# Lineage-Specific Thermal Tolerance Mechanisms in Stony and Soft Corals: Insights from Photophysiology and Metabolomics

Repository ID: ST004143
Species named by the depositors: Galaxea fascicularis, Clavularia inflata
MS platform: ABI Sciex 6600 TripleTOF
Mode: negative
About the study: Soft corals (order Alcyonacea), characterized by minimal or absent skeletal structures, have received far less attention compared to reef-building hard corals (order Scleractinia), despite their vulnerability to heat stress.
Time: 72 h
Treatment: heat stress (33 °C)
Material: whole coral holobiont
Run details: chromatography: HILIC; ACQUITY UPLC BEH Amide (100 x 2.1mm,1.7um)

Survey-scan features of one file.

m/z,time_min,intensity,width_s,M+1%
428.090,5.00,5.7e5,7,-
302.056,5.01,1.4e6,5,-
243.992,5.01,1.2e6,8,-
116.072,5.01,1.1e6,11,-
179.056,5.01,8.6e5,8,-
371.131,5.01,5.2e5,5,-
368.081,5.01,5.1e5,6,-
198.026,5.01,4.9e5,14,-
311.123,5.01,4.9e5,5,-
667.140,5.03,4.0e6,3,26
197.808,5.03,3.5e6,9,-
195.811,5.03,3.2e6,9,-
482.169,5.03,8.4e5,4,-
185.057,5.03,7.1e5,7,-
126.020,5.03,5.9e5,52,-
188.021,5.03,5.7e5,24,-
201.802,5.03,5.1e5,15,-
294.119,5.04,8.5e6,3,13
253.093,5.04,8.2e6,4,11
116.929,5.04,3.6e6,4,-
330.096,5.04,2.6e6,4,-
441.142,5.04,2.4e6,4,-
357.115,5.04,1.2e6,4,-
289.070,5.04,1.2e6,5,-
113.024,5.04,1.2e6,14,-
313.114,5.04,8.7e5,5,-
332.093,5.04,8.0e5,3,-
217.030,5.04,5.9e5,7,-
440.146,5.04,5.5e5,4,-
99.020,5.05,9.7e6,10,-
106.041,5.05,8.0e6,8,-
116.025,5.05,4.1e6,8,-
89.014,5.05,2.5e6,11,-
145.014,5.05,2.2e6,5,-
215.033,5.05,2.0e6,7,-
172.025,5.05,5.2e5,8,-
291.066,5.05,5.1e5,3,-
278.981,5.06,6.3e5,5,-
258.029,5.06,4.8e5,7,-
301.177,5.07,1.5e6,4,11
227.140,5.07,7.5e5,4,-
162.041,5.09,1.6e6,4,-
133.992,5.09,8.5e5,3,-
177.982,5.09,5.8e5,3,-
419.156,5.10,8.0e5,3,-
110.036,5.11,4.6e6,7,-
290.993,5.13,5.2e5,7,-
102.056,5.15,4.8e5,4,-
181.072,5.16,3.8e6,7,6
114.056,5.16,9.5e5,9,-
369.121,5.16,7.2e5,6,-
127.051,5.17,2.9e6,4,-
314.121,5.17,2.1e6,4,23
330.098,5.17,1.8e6,4,13
254.112,5.17,1.7e6,5,-
367.207,5.17,9.7e5,3,-
472.110,5.17,7.3e5,5,-
396.124,5.17,7.2e5,4,-
209.042,5.17,6.2e5,3,-
456.132,5.17,5.7e5,4,47
304.034,5.17,5.5e5,3,-
163.062,5.17,4.7e5,23,-
315.039,5.18,2.1e6,4,-
167.021,5.18,7.5e5,9,-
331.071,5.19,4.0e6,3,12
182.032,5.19,9.4e5,4,-
168.981,5.20,1.2e6,3,-
96.960,5.20,5.5e5,9,-
91.030,5.21,8.7e6,5,-
116.929,5.21,7.0e6,4,-
176.057,5.22,8.8e5,4,-
213.077,5.22,7.2e5,4,-
326.022,5.22,5.1e5,15,-
501.027,5.22,5.0e5,15,50
79.030,5.24,5.4e6,15,-
359.015,5.24,3.0e6,22,24
199.098,5.24,7.3e5,3,-
317.004,5.24,5.8e5,16,-
165.989,5.24,5.5e5,26,-
272.883,5.24,5.4e5,5,-
194.906,5.25,8.3e6,7,-
159.041,5.25,4.1e6,4,5
343.037,5.25,1.7e6,15,32
141.031,5.25,1.7e6,5,-
195.906,5.25,1.4e6,7,-
110.036,5.26,4.6e6,10,-
441.018,5.26,7.9e5,8,32
341.999,5.26,6.1e5,23,-
606.991,5.26,5.0e5,7,-
154.966,5.27,1.8e6,4,-
374.992,5.27,1.3e6,17,-
117.929,5.27,1.0e6,9,-
301.027,5.27,6.8e5,13,-
365.032,5.27,4.9e5,17,-
144.030,5.28,2.0e6,4,-
283.029,5.28,1.5e6,25,17
172.958,5.28,1.1e6,15,-
169.016,5.28,5.2e5,42,-
183.077,5.29,8.1e5,3,-
225.088,5.29,5.0e5,6,-
116.025,5.30,3.5e6,7,-
222.044,5.30,1.3e6,3,-
407.000,5.31,3.1e6,4,13
229.108,5.32,7.9e5,3,-
265.094,5.32,7.1e5,3,-
311.110,5.34,7.0e6,6,21
295.119,5.34,5.5e6,5,19
251.129,5.34,3.4e6,4,13
311.122,5.34,1.6e6,5,-
122.976,5.34,1.4e6,4,-
500.133,5.34,1.1e6,6,37
207.051,5.34,1.1e6,8,-
105.019,5.34,9.6e5,20,-
415.095,5.34,9.4e5,9,-
327.087,5.34,9.2e5,6,-
387.109,5.34,8.9e5,5,-
475.103,5.34,7.3e5,11,-
393.114,5.34,5.8e5,6,-
478.153,5.34,5.7e5,5,-
149.995,5.35,8.7e6,57,-
226.057,5.35,8.3e6,12,14
398.167,5.35,7.8e6,4,17
289.070,5.35,7.2e6,4,9
243.992,5.35,5.3e6,9,12
129.019,5.35,4.0e6,8,6
242.035,5.35,3.5e6,9,11
124.052,5.35,2.5e6,60,-
313.116,5.35,2.4e6,3,14
122.036,5.35,2.0e6,22,-
515.179,5.35,1.9e6,4,19
119.036,5.35,1.4e6,63,-
420.136,5.35,1.3e6,3,32
174.041,5.35,1.3e6,8,-
409.077,5.35,1.2e6,9,28
71.014,5.35,1.2e6,7,-
296.099,5.35,9.0e5,4,-
166.048,5.35,6.9e5,7,-
145.064,5.35,6.5e5,5,-
209.042,5.35,6.4e5,7,-
469.113,5.35,5.7e5,6,-
166.984,5.35,5.3e5,19,-
275.062,5.35,5.0e5,4,-
396.127,5.35,4.6e5,7,-
302.056,5.36,1.5e6,9,-
316.088,5.36,1.4e6,4,-
242.043,5.36,1.1e6,3,-
477.173,5.36,7.4e5,3,-
394.102,5.36,6.6e5,7,-
384.059,5.36,5.0e5,12,-
393.100,5.37,1.4e6,7,-
226.070,5.37,1.3e6,11,-
103.004,5.37,7.0e5,17,-
243.008,5.38,1.2e6,3,-
308.060,5.38,1.2e6,11,20
491.079,5.38,7.9e5,10,42
390.063,5.38,6.7e5,16,-
79.030,5.39,5.2e6,8,-
154.018,5.39,1.3e6,3,-
175.025,5.41,3.9e6,7,7
368.069,5.41,1.5e6,18,-
164.021,5.41,8.5e5,3,-
80.917,5.41,8.3e5,5,-
78.919,5.41,7.8e5,5,-
124.040,5.41,7.4e5,24,-
161.995,5.41,5.0e5,40,-
256.949,5.41,4.7e5,3,-
298.060,5.42,6.4e6,3,9
117.021,5.42,1.5e6,42,-
384.046,5.42,1.3e6,17,-
359.968,5.42,1.1e6,3,-
286.093,5.43,1.3e6,4,-
236.990,5.43,1.1e6,38,-
185.082,5.43,9.1e5,4,-
205.000,5.44,2.1e6,40,-
134.895,5.44,6.8e5,15,-
87.020,5.46,4.9e6,47,3
369.070,5.46,6.1e5,17,-
466.048,5.47,4.7e5,13,-
187.098,5.48,5.7e6,3,11
188.057,5.48,5.0e5,5,-
79.030,5.49,5.4e6,9,-
103.015,5.49,2.2e6,55,-
83.014,5.50,9.9e5,4,-
248.971,5.50,9.0e5,5,-
253.019,5.50,8.2e5,5,-
168.015,5.51,2.2e6,44,-
137.987,5.51,1.2e6,3,-
240.019,5.51,1.1e6,3,-
197.808,5.52,1.1e6,3,-
259.013,5.52,1.1e6,4,-
195.811,5.52,6.8e5,3,-
116.929,5.54,8.0e6,17,-
194.906,5.54,7.7e6,5,-
195.906,5.54,1.1e6,11,-
283.029,5.54,8.8e5,13,-
245.043,5.55,3.9e6,3,-
359.015,5.55,1.6e6,12,22
172.958,5.55,1.3e6,15,-
154.947,5.55,7.2e5,13,-
374.992,5.55,6.8e5,12,-
